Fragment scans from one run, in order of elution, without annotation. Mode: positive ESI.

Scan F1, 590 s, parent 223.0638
mz & Height (%) \\
76.0523 & 9 \\
98.9942 & 10 \\
112.9672 & 33 \\
125.0970 & 11 \\
139.9628 & 9 \\
140.9622 & 20 \\
149.0236 & 26 \\
152.0023 & 9 \\
158.9721 & 19 \\
164.0814 & 11 \\
176.9799 & 10 \\
209.0122 & 13 \\
223.0637 & 100 \\

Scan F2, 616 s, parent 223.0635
mz & Height (%) \\
91.0581 & 9 \\
91.9225 & 14 \\
112.9677 & 12 \\
121.0525 & 9 \\
140.9616 & 17 \\
158.9732 & 17 \\
164.0811 & 11 \\
202.0326 & 10 \\
209.0112 & 21 \\
223.0639 & 100 \\

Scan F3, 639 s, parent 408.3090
mz & Height (%) \\
81.0192 & 92 \\
89.0603 & 5 \\
94.0269 & 36 \\
108.0424 & 9 \\
122.0579 & 8 \\
133.0866 & 4 \\
136.0737 & 10 \\
150.0892 & 18 \\
164.1049 & 20 \\
178.1204 & 21 \\
192.1360 & 15 \\
206.1512 & 15 \\
220.1676 & 3 \\
221.1750 & 24 \\
236.1620 & 7 \\
248.1620 & 10 \\
250.1781 & 100 \\
266.1732 & 29 \\

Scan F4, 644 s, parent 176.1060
mz & Height (%) \\
82.0532 & 7 \\
93.0453 & 5 \\
94.0531 & 14 \\
95.0609 & 4 \\
108.0687 & 5 \\
134.0715 & 45 \\
135.0793 & 100 \\
153.0898 & 4 \\
176.1060 & 42 \\

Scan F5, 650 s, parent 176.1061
mz & Height (%) \\
82.0532 & 8 \\
93.0453 & 5 \\
94.0531 & 16 \\
95.0609 & 4 \\
108.0686 & 5 \\
134.0715 & 48 \\
135.0792 & 100 \\
153.0898 & 4 \\
176.1059 & 40 \\

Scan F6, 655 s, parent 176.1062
mz & Height (%) \\
82.0532 & 7 \\
93.0453 & 5 \\
94.0531 & 16 \\
95.0609 & 4 \\
108.0686 & 5 \\
134.0715 & 49 \\
135.0792 & 100 \\
153.0897 & 4 \\
176.1059 & 40 \\

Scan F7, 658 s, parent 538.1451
mz & Height (%) \\
91.0580 & 4 \\
149.0455 & 4 \\
167.0559 & 9 \\
223.0639 & 72 \\
225.0432 & 40 \\
227.0226 & 9 \\
239.0961 & 3 \\
281.0508 & 11 \\
283.0301 & 5 \\
297.0836 & 4 \\
299.0620 & 100 \\
344.9779 & 5 \\
415.0362 & 4 \\
418.9943 & 5 \\
503.1085 & 5 \\

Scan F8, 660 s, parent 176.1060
mz & Height (%) \\
82.0532 & 8 \\
93.0453 & 5 \\
94.0531 & 14 \\
95.0609 & 4 \\
108.0687 & 4 \\
134.0715 & 46 \\
135.0792 & 100 \\
153.0898 & 4 \\
176.1059 & 41 \\

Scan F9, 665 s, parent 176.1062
mz & Height (%) \\
82.0532 & 8 \\
93.0453 & 5 \\
94.0531 & 15 \\
95.0609 & 4 \\
108.0686 & 5 \\
134.0715 & 48 \\
135.0792 & 100 \\
153.0897 & 4 \\
176.1059 & 40 \\

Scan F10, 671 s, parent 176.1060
mz & Height (%) \\
82.0532 & 7 \\
93.0452 & 5 \\
94.0531 & 15 \\
95.0609 & 4 \\
108.0686 & 5 \\
134.0714 & 47 \\
135.0792 & 100 \\
153.0896 & 4 \\
176.1058 & 40 \\

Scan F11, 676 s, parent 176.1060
mz & Height (%) \\
82.0532 & 6 \\
93.0453 & 4 \\
94.0531 & 15 \\
95.0609 & 4 \\
108.0686 & 5 \\
134.0715 & 47 \\
135.0792 & 100 \\
153.0897 & 4 \\
176.1059 & 39 \\

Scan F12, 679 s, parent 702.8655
mz & Height (%) \\
90.9773 & 39 \\
158.9644 & 50 \\
226.9518 & 100 \\
294.9379 & 5 \\
362.9267 & 18 \\
430.9133 & 4 \\

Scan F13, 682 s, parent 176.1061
mz & Height (%) \\
82.0532 & 6 \\
93.0453 & 4 \\
94.0531 & 15 \\
95.0609 & 4 \\
108.0687 & 5 \\
134.0715 & 46 \\
135.0792 & 100 \\
153.0897 & 4 \\
176.1059 & 40 \\

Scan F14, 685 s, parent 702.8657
mz & Height (%) \\
90.9773 & 39 \\
158.9643 & 53 \\
226.9518 & 100 \\
294.9398 & 6 \\
362.9260 & 17 \\
430.9118 & 5 \\

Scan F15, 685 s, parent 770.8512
mz & Height (%) \\
90.9772 & 39 \\
158.9643 & 51 \\
226.9516 & 100 \\
294.9385 & 6 \\
362.9265 & 24 \\
430.9151 & 10 \\

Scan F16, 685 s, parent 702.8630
mz & Height (%) \\
90.9773 & 39 \\
158.9643 & 52 \\
226.9517 & 100 \\
294.9384 & 7 \\
362.9266 & 20 \\
430.9137 & 5 \\

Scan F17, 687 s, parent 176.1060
mz & Height (%) \\
82.0532 & 6 \\
93.0453 & 4 \\
94.0531 & 14 \\
95.0609 & 4 \\
108.0686 & 5 \\
134.0715 & 45 \\
135.0792 & 100 \\
153.0897 & 4 \\
176.1058 & 42 \\

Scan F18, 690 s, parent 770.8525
mz & Height (%) \\
90.9773 & 39 \\
158.9644 & 48 \\
226.9518 & 100 \\
294.9381 & 5 \\
362.9265 & 21 \\
430.9142 & 8 \\

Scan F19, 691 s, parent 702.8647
mz & Height (%) \\
90.9773 & 43 \\
158.9643 & 56 \\
226.9518 & 100 \\
294.9392 & 6 \\
362.9268 & 18 \\
430.9159 & 4 \\

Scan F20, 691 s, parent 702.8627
mz & Height (%) \\
90.9773 & 39 \\
158.9643 & 50 \\
226.9518 & 100 \\
294.9397 & 5 \\
362.9266 & 18 \\
430.9148 & 6 \\

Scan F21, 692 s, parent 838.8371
mz & Height (%) \\
90.9773 & 34 \\
158.9643 & 47 \\
226.9518 & 100 \\
294.9391 & 6 \\
362.9270 & 25 \\
430.9145 & 18 \\

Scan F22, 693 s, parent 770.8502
mz & Height (%) \\
90.9773 & 39 \\
158.9644 & 50 \\
226.9518 & 100 \\
294.9390 & 6 \\
362.9269 & 22 \\
430.9148 & 10 \\

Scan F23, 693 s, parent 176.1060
mz & Height (%) \\
82.0532 & 6 \\
93.0453 & 4 \\
94.0531 & 14 \\
95.0609 & 4 \\
108.0686 & 4 \\
134.0715 & 46 \\
135.0792 & 100 \\
153.0897 & 4 \\
176.1058 & 42 \\

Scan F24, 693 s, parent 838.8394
mz & Height (%) \\
90.9773 & 31 \\
158.9644 & 50 \\
226.9517 & 100 \\
294.9389 & 7 \\
362.9262 & 27 \\
430.9136 & 17 \\

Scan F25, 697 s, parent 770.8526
mz & Height (%) \\
90.9773 & 34 \\
158.9643 & 53 \\
226.9518 & 100 \\
294.9384 & 6 \\
362.9267 & 24 \\
430.9150 & 11 \\

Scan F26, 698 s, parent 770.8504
mz & Height (%) \\
90.9772 & 38 \\
158.9642 & 51 \\
226.9517 & 100 \\
294.9390 & 7 \\
362.9267 & 22 \\
430.9138 & 12 \\

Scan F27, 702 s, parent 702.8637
mz & Height (%) \\
90.9773 & 43 \\
158.9643 & 54 \\
226.9518 & 100 \\
294.9398 & 5 \\
362.9267 & 18 \\
430.9142 & 5 \\

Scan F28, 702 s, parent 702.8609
mz & Height (%) \\
90.9773 & 42 \\
158.9643 & 55 \\
226.9517 & 100 \\
294.9392 & 6 \\
362.9270 & 17 \\
430.9160 & 4 \\

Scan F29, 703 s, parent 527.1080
mz & Height (%) \\
91.0579 & 2 \\
149.0454 & 2 \\
167.0559 & 5 \\
168.0575 & 3 \\
169.0524 & 4 \\
241.0941 & 2 \\
284.0530 & 1 \\
299.0636 & 3 \\
300.0627 & 6 \\
301.0601 & 14 \\
302.0601 & 19 \\
303.0577 & 9 \\
304.0585 & 7 \\
346.9745 & 2 \\
347.9761 & 2 \\
348.9729 & 2 \\
420.0345 & 3 \\
527.1058 & 100 \\

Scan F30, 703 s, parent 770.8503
mz & Height (%) \\
90.9773 & 35 \\
158.9643 & 50 \\
226.9518 & 100 \\
294.9392 & 7 \\
362.9267 & 21 \\
430.9156 & 10 \\

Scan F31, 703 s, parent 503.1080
mz & Height (%) \\
91.0580 & 17 \\
149.0452 & 20 \\
167.0557 & 42 \\
221.0844 & 3 \\
239.0946 & 9 \\
281.0510 & 11 \\
283.0317 & 8 \\
299.0620 & 100 \\
344.9771 & 21 \\
359.0281 & 9 \\
415.0381 & 11 \\

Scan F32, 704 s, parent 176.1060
mz & Height (%) \\
82.0532 & 7 \\
93.0453 & 5 \\
94.0531 & 15 \\
95.0609 & 4 \\
108.0686 & 5 \\
134.0715 & 46 \\
135.0792 & 100 \\
153.0897 & 4 \\
176.1059 & 40 \\

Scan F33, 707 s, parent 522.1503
mz & Height (%) \\
91.0580 & 10 \\
149.0451 & 12 \\
167.0556 & 27 \\
239.0950 & 7 \\
281.0509 & 10 \\
283.0305 & 6 \\
299.0619 & 100 \\
344.9767 & 14 \\
359.0289 & 7 \\
415.0376 & 10 \\

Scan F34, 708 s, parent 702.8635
mz & Height (%) \\
90.9773 & 38 \\
158.9643 & 49 \\
226.9517 & 100 \\
294.9391 & 6 \\
362.9264 & 17 \\
430.9149 & 4 \\

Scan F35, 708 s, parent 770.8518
mz & Height (%) \\
90.9773 & 37 \\
158.9643 & 55 \\
226.9518 & 100 \\
294.9384 & 5 \\
362.9267 & 23 \\
430.9136 & 10 \\

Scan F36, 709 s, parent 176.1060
mz & Height (%) \\
82.0532 & 6 \\
93.0453 & 4 \\
94.0531 & 15 \\
95.0609 & 4 \\
108.0686 & 5 \\
134.0715 & 46 \\
135.0792 & 100 \\
153.0897 & 4 \\
176.1058 & 40 \\

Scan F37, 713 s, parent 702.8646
mz & Height (%) \\
90.9773 & 41 \\
158.9643 & 52 \\
226.9518 & 100 \\
294.9395 & 6 \\
362.9270 & 19 \\
430.9148 & 5 \\

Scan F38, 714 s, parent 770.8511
mz & Height (%) \\
90.9773 & 37 \\
158.9643 & 49 \\
226.9517 & 100 \\
294.9394 & 5 \\
362.9266 & 19 \\
430.9147 & 12 \\

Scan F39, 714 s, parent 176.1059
mz & Height (%) \\
82.0532 & 6 \\
93.0453 & 4 \\
94.0531 & 15 \\
95.0609 & 3 \\
108.0687 & 5 \\
134.0715 & 45 \\
135.0793 & 100 \\
153.0898 & 4 \\
176.1059 & 40 \\

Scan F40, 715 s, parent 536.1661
mz & Height (%) \\
91.0580 & 6 \\
149.0450 & 22 \\
167.0556 & 23 \\
221.0845 & 3 \\
223.0636 & 4 \\
225.0430 & 5 \\
239.0950 & 8 \\
281.0511 & 14 \\
283.0306 & 7 \\
299.0618 & 100 \\
344.9766 & 16 \\
359.0287 & 9 \\
415.0370 & 13 \\
503.1079 & 4 \\

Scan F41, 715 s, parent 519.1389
mz & Height (%) \\
91.0580 & 16 \\
149.0450 & 17 \\
167.0556 & 35 \\
223.0638 & 4 \\
225.0430 & 6 \\
239.0951 & 7 \\
281.0510 & 10 \\
283.0307 & 11 \\
299.0619 & 100 \\
344.9766 & 21 \\
359.0288 & 8 \\
415.0370 & 10 \\

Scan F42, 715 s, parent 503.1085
mz & Height (%) \\
91.0580 & 22 \\
149.0450 & 24 \\
167.0557 & 55 \\
221.0847 & 4 \\
239.0953 & 13 \\
281.0510 & 10 \\
283.0308 & 11 \\
299.0619 & 100 \\
344.9768 & 27 \\
359.0288 & 12 \\
415.0372 & 15 \\

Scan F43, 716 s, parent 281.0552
mz & Height (%) \\
76.9096 & 6 \\
91.0580 & 10 \\
144.9986 & 100 \\
192.9075 & 6 \\
206.8057 & 7 \\
213.1152 & 6 \\
240.0999 & 8 \\
254.1391 & 9 \\
266.9992 & 21 \\
281.0541 & 17 \\

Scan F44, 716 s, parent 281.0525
mz & Height (%) \\
117.1092 & 12 \\
144.9987 & 100 \\
161.9643 & 13 \\
240.1243 & 16 \\
266.9998 & 42 \\
281.0539 & 41 \\

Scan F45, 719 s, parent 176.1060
mz & Height (%) \\
82.0532 & 6 \\
93.0453 & 4 \\
94.0531 & 14 \\
95.0609 & 3 \\
108.0686 & 5 \\
134.0715 & 46 \\
135.0792 & 100 \\
153.0897 & 4 \\
176.1058 & 41 \\

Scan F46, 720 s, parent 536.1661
mz & Height (%) \\
91.0580 & 6 \\
149.0450 & 21 \\
167.0555 & 23 \\
221.0845 & 3 \\
223.0638 & 4 \\
225.0429 & 5 \\
239.0950 & 8 \\
281.0510 & 14 \\
283.0305 & 6 \\
299.0618 & 100 \\
344.9766 & 17 \\
359.0286 & 9 \\
415.0370 & 12 \\
503.1073 & 5 \\

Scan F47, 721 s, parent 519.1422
mz & Height (%) \\
91.0580 & 15 \\
149.0451 & 13 \\
167.0556 & 36 \\
225.0428 & 6 \\
239.0953 & 9 \\
281.0515 & 10 \\
283.0304 & 10 \\
299.0619 & 100 \\
344.9767 & 20 \\
359.0290 & 7 \\
415.0374 & 8 \\

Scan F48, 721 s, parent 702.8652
mz & Height (%) \\
90.9772 & 39 \\
158.9643 & 52 \\
226.9517 & 100 \\
294.9389 & 7 \\
362.9267 & 19 \\
430.9131 & 6 \\

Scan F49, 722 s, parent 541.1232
mz & Height (%) \\
90.9774 & 2 \\
91.0577 & 2 \\
167.0556 & 5 \\
168.0555 & 3 \\
169.0521 & 5 \\
200.9525 & 33 \\
299.0618 & 2 \\
300.0626 & 5 \\
301.0598 & 12 \\
302.0600 & 14 \\
303.0571 & 8 \\
304.0579 & 5 \\
336.9283 & 4 \\
347.9743 & 2 \\
348.9738 & 2 \\
420.0341 & 3 \\
508.1064 & 2 \\
541.1213 & 100 \\

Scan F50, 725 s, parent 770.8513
mz & Height (%) \\
90.9773 & 38 \\
158.9644 & 51 \\
226.9518 & 100 \\
294.9388 & 5 \\
362.9266 & 21 \\
430.9138 & 9 \\

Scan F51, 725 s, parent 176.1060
mz & Height (%) \\
82.0533 & 5 \\
93.0453 & 4 \\
94.0532 & 14 \\
95.0610 & 3 \\
108.0687 & 5 \\
134.0716 & 46 \\
135.0793 & 100 \\
153.0898 & 4 \\
176.1059 & 41 \\

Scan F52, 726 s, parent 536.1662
mz & Height (%) \\
91.0581 & 10 \\
149.0452 & 12 \\
167.0557 & 27 \\
223.0640 & 4 \\
225.0433 & 4 \\
239.0952 & 8 \\
281.0512 & 11 \\
283.0307 & 6 \\
299.0621 & 100 \\
344.9769 & 15 \\
359.0291 & 8 \\
415.0373 & 13 \\
503.1086 & 4 \\

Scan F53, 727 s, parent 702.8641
mz & Height (%) \\
90.9773 & 37 \\
158.9644 & 50 \\
226.9518 & 100 \\
294.9392 & 6 \\
362.9268 & 20 \\
430.9142 & 4 \\

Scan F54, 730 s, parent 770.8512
mz & Height (%) \\
90.9773 & 34 \\
158.9644 & 52 \\
226.9518 & 100 \\
294.9398 & 5 \\
362.9269 & 23 \\
430.9147 & 9 \\

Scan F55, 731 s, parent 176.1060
mz & Height (%) \\
82.0532 & 6 \\
93.0453 & 4 \\
94.0532 & 14 \\
95.0610 & 4 \\
108.0687 & 5 \\
134.0715 & 44 \\
135.0793 & 100 \\
153.0898 & 4 \\
176.1059 & 42 \\

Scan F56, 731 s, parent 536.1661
mz & Height (%) \\
91.0581 & 11 \\
149.0451 & 14 \\
167.0557 & 25 \\
223.0643 & 4 \\
225.0428 & 5 \\
239.0952 & 8 \\
281.0512 & 10 \\
283.0310 & 7 \\
299.0620 & 100 \\
344.9765 & 16 \\
359.0293 & 8 \\
415.0371 & 12 \\
503.1071 & 5 \\

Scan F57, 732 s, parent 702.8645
mz & Height (%) \\
90.9773 & 42 \\
158.9644 & 54 \\
226.9518 & 100 \\
294.9394 & 7 \\
362.9267 & 18 \\
430.9151 & 5 \\

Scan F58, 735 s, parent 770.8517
mz & Height (%) \\
90.9773 & 37 \\
158.9643 & 50 \\
226.9518 & 100 \\
294.9386 & 5 \\
362.9266 & 20 \\
430.9144 & 8 \\

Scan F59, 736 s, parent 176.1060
mz & Height (%) \\
82.0532 & 6 \\
93.0453 & 4 \\
94.0531 & 16 \\
95.0609 & 3 \\
108.0687 & 5 \\
134.0715 & 46 \\
135.0793 & 100 \\
153.0898 & 4 \\
176.1059 & 39 \\

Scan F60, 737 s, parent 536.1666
mz & Height (%) \\
91.0580 & 10 \\
149.0451 & 13 \\
167.0557 & 31 \\
223.0640 & 3 \\
225.0432 & 5 \\
239.0955 & 8 \\
281.0509 & 12 \\
283.0314 & 6 \\
299.0620 & 100 \\
318.7918 & 5 \\
336.8025 & 3 \\
344.9769 & 15 \\
359.0285 & 7 \\
363.7906 & 3 \\
381.7991 & 3 \\
415.0370 & 13 \\
489.8061 & 4 \\

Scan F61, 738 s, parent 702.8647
mz & Height (%) \\
90.9773 & 38 \\
158.9643 & 51 \\
226.9518 & 100 \\
294.9392 & 7 \\
362.9268 & 19 \\
430.9136 & 5 \\

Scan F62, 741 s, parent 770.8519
mz & Height (%) \\
90.9773 & 38 \\
158.9644 & 52 \\
226.9518 & 100 \\
294.9391 & 6 \\
362.9268 & 22 \\
430.9148 & 9 \\

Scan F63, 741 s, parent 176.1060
mz & Height (%) \\
82.0532 & 6 \\
93.0453 & 4 \\
94.0532 & 14 \\
95.0609 & 3 \\
108.0687 & 4 \\
134.0715 & 44 \\
135.0793 & 100 \\
153.0898 & 4 \\
176.1059 & 40 \\

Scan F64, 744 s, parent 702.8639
mz & Height (%) \\
90.9773 & 39 \\
158.9643 & 51 \\
226.9518 & 100 \\
294.9390 & 7 \\
362.9267 & 17 \\
430.9146 & 5 \\

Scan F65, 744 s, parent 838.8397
mz & Height (%) \\
90.9773 & 33 \\
158.9643 & 48 \\
226.9518 & 100 \\
294.9389 & 7 \\
362.9265 & 22 \\
430.9144 & 16 \\

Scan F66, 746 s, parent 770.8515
mz & Height (%) \\
90.9773 & 36 \\
158.9643 & 48 \\
226.9517 & 100 \\
294.9394 & 5 \\
362.9263 & 21 \\
430.9141 & 10 \\

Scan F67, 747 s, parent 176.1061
mz & Height (%) \\
82.0533 & 5 \\
93.0453 & 4 \\
94.0532 & 14 \\
95.0609 & 3 \\
108.0687 & 4 \\
134.0715 & 47 \\
135.0793 & 100 \\
153.0899 & 4 \\
176.1059 & 41 \\

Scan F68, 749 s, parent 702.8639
mz & Height (%) \\
90.9773 & 38 \\
158.9643 & 49 \\
226.9517 & 100 \\
294.9392 & 6 \\
362.9266 & 17 \\
430.9136 & 4 \\

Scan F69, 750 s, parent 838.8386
mz & Height (%) \\
90.9773 & 30 \\
158.9644 & 46 \\
226.9518 & 100 \\
294.9395 & 7 \\
362.9265 & 26 \\
430.9141 & 18 \\

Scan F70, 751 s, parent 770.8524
mz & Height (%) \\
90.9773 & 34 \\
158.9644 & 52 \\
226.9518 & 100 \\
294.9390 & 5 \\
362.9268 & 22 \\
430.9135 & 9 \\

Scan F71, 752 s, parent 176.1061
mz & Height (%) \\
82.0532 & 5 \\
93.0453 & 4 \\
94.0532 & 13 \\
108.0687 & 4 \\
134.0716 & 43 \\
135.0793 & 100 \\
153.0899 & 4 \\
176.1059 & 42 \\

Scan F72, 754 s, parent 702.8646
mz & Height (%) \\
90.9773 & 38 \\
158.9643 & 47 \\
226.9518 & 100 \\
294.9393 & 6 \\
362.9268 & 17 \\
430.9141 & 4 \\

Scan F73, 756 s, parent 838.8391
mz & Height (%) \\
90.9773 & 35 \\
158.9643 & 52 \\
226.9518 & 100 \\
294.9393 & 6 \\
362.9269 & 27 \\
430.9144 & 18 \\

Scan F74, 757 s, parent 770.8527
mz & Height (%) \\
90.9773 & 38 \\
158.9643 & 52 \\
226.9518 & 100 \\
294.9392 & 6 \\
362.9263 & 24 \\
430.9146 & 11 \\

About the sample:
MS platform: Q Exactive
Study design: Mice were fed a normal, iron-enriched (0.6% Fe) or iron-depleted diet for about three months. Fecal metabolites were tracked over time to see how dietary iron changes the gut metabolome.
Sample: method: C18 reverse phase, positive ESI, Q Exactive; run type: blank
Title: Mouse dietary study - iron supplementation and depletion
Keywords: Dietary study, iron, metals
Repository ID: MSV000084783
